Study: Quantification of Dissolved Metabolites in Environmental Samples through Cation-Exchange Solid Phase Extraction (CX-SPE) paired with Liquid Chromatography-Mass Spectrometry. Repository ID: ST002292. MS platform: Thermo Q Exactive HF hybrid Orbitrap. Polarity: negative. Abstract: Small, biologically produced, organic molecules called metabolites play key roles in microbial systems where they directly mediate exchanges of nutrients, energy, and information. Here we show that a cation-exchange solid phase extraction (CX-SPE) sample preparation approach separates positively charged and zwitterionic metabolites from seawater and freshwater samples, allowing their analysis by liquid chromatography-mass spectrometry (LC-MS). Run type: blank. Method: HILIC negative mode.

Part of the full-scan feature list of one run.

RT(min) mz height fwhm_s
6.97 134.071 1.3e5 7
6.97 202.073 1.3e5 6
6.97 123.067 1.1e5 7
6.97 119.024 9.5e4 10
6.97 191.094 8.4e4 12
6.97 164.082 7.5e4 14
6.97 156.056 7.4e4 5
6.97 142.040 7.0e4 6
6.97 151.062 6.5e4 10
6.97 115.029 6.3e4 6
6.97 94.040 5.8e4 7
6.97 201.089 5.7e4 5
6.97 123.019 5.2e4 27
6.97 149.083 5.0e4 23
6.97 230.105 4.8e4 23
6.97 94.004 4.0e4 11
6.98 161.045 2.0e5 17
6.98 190.073 1.1e5 7
6.98 76.987 8.3e4 13
6.98 98.035 6.8e4 25
6.98 179.057 5.1e4 41
6.98 211.074 4.2e4 13
7.00 114.935 2.8e5 8
7.00 107.060 5.1e4 18
7.02 227.093 9.6e4 232
7.05 61.017 9.5e4 10
7.05 94.996 4.5e4 61
7.06 197.999 1.5e5 10
7.06 184.109 8.8e4 7
7.06 193.073 3.5e4 12
7.08 116.024 1.3e5 8
7.08 210.078 1.0e5 6
7.08 158.072 6.9e4 13
7.08 117.045 5.2e4 35
7.08 92.032 4.6e4 10
7.09 227.105 4.1e4 18
7.11 355.098 1.6e5 140
7.13 250.037 2.4e5 301
7.13 122.035 2.2e5 11
7.13 200.094 9.3e4 35
7.13 148.062 6.2e4 43
7.13 76.003 4.3e4 5
7.13 136.936 4.1e4 19
7.13 146.046 3.9e4 7
7.13 135.019 3.6e4 8
7.13 167.001 3.5e4 10
7.14 122.975 2.1e5 90
7.14 61.027 5.7e4 8
7.14 87.019 4.2e4 14
7.14 61.010 3.7e4 8
7.14 366.036 3.6e4 23
7.16 78.973 4.6e4 44
7.17 199.097 6.5e4 60
7.17 88.987 4.4e4 29
7.19 194.994 4.5e4 18
7.19 94.997 3.8e4 10
7.19 136.942 3.7e4 36
7.19 392.997 3.5e4 187
7.20 227.190 5.0e4 51
7.20 155.001 3.5e4 9
7.22 199.073 6.2e4 26
7.22 310.130 5.7e4 33
7.22 154.061 4.2e4 23
7.25 94.962 4.2e4 27
7.25 207.050 4.2e4 58
7.27 103.039 2.3e5 21
7.27 61.027 6.1e4 7
7.27 117.928 4.1e4 127
7.30 122.035 2.7e5 5
7.30 66.009 1.9e5 7
7.30 95.024 1.9e5 8
7.30 108.019 1.8e5 5
7.30 135.067 1.6e5 5
7.30 97.040 1.3e5 8
7.30 123.067 1.2e5 8
7.30 149.046 1.2e5 8
7.30 160.062 1.0e5 12
7.30 151.062 7.9e4 5
7.30 156.056 7.6e4 23
7.30 104.024 7.5e4 6
7.30 137.046 6.8e4 8
7.30 109.051 6.7e4 7
7.30 174.067 6.3e4 8
7.30 135.030 6.0e4 8
7.30 134.972 5.5e4 35
7.30 243.100 5.5e4 9
7.30 94.040 5.2e4 14
7.30 107.037 5.2e4 21
7.30 139.050 5.2e4 20
7.30 242.104 5.1e4 15
7.30 158.072 5.1e4 21
7.30 187.073 5.0e4 9
7.30 92.032 4.9e4 17
7.30 176.082 4.5e4 33
7.30 137.071 4.2e4 7
7.30 133.065 4.1e4 29
7.30 115.029 4.0e4 10
7.30 178.062 3.8e4 21
7.31 214.018 2.6e5 13
7.31 93.008 1.6e5 5
7.31 90.009 1.5e5 5
7.31 140.046 5.3e4 10
7.31 193.073 4.5e4 12
7.31 229.084 4.3e4 10
7.31 237.090 4.3e4 12
7.31 112.039 4.2e4 16
7.31 211.074 3.7e4 22
7.33 70.029 7.2e4 17
7.33 228.070 4.1e4 62
7.34 128.034 2.3e5 28
7.34 124.990 4.3e4 12
7.34 227.187 4.0e4 7
7.34 127.075 3.6e4 11
7.36 61.027 5.4e4 8
7.36 61.010 4.2e4 7
7.36 119.946 4.0e4 28
7.36 139.975 3.6e4 37
7.38 366.035 4.4e4 8
7.39 125.899 7.2e4 23
7.39 212.133 6.1e4 34
7.39 178.054 6.0e4 15
7.39 190.002 4.2e4 19
7.42 66.009 2.1e5 11
7.42 134.071 1.1e5 6
7.42 84.019 8.4e4 12
7.42 193.050 6.3e4 23
7.42 93.045 3.9e4 37
7.42 154.061 3.7e4 6
7.44 79.956 2.5e5 45
7.47 136.991 7.7e4 94
7.47 149.060 3.7e4 22
7.48 115.029 4.3e4 7
7.48 88.987 4.0e4 15
7.50 144.066 6.3e4 28
7.51 94.962 4.1e4 19
7.51 191.997 4.1e4 14
7.53 152.002 6.0e4 11
7.53 247.061 4.0e4 11
7.53 172.000 3.9e4 13
7.53 259.936 3.6e4 17
7.55 243.100 4.9e4 7
7.55 471.943 4.6e4 20
7.55 130.050 4.3e4 20
7.56 137.024 5.2e4 12
7.58 152.986 2.1e5 10
7.58 138.019 1.4e5 19
7.58 178.996 6.5e4 14
7.59 123.970 1.9e5 14
7.59 94.029 1.4e5 20
7.61 76.987 3.9e4 6
7.62 61.027 5.1e4 7
7.62 94.997 4.5e4 19
7.64 61.017 7.5e4 24
7.64 61.027 6.8e4 18
7.66 114.935 2.7e5 8
7.66 93.972 5.7e4 15
7.67 184.001 5.2e4 16
7.67 124.001 4.0e4 52
7.69 194.973 1.0e5 12
7.69 194.013 1.0e5 12
7.73 167.053 1.4e5 12
7.73 210.078 7.9e4 9
7.73 173.990 5.0e4 14
7.73 188.057 3.9e4 7
7.75 136.051 2.4e5 6
7.75 384.080 6.2e4 11
7.75 94.962 4.5e4 25
7.75 237.090 4.0e4 5
7.77 122.035 1.9e5 8
7.77 162.078 8.2e4 5
7.77 69.008 7.1e4 3
7.77 84.019 6.3e4 9
7.77 107.037 6.0e4 6
7.77 204.089 4.8e4 6
7.77 199.074 4.4e4 5
7.77 100.003 4.3e4 34
7.77 230.105 4.0e4 14
7.78 61.036 7.2e4 6
7.78 221.155 4.4e4 41
7.78 229.037 3.8e4 13
7.80 310.130 5.4e4 78
7.80 132.029 4.4e4 21
7.81 203.489 1.0e5 10
7.81 172.953 3.9e4 7
7.83 141.001 1.4e5 28
7.83 227.187 5.2e4 27
7.86 139.998 1.8e5 8
7.86 61.027 6.7e4 12
7.86 233.155 4.3e4 50
7.86 82.960 3.9e4 36
7.87 200.057 3.9e4 17
7.89 125.899 7.8e4 13
7.91 212.018 6.6e4 61
7.91 170.082 4.3e4 36
7.91 170.101 4.1e4 12
7.91 119.946 3.8e4 30
7.91 155.001 3.5e4 21
7.92 177.078 1.1e5 9
7.92 149.046 9.9e4 8
7.92 162.078 8.4e4 8
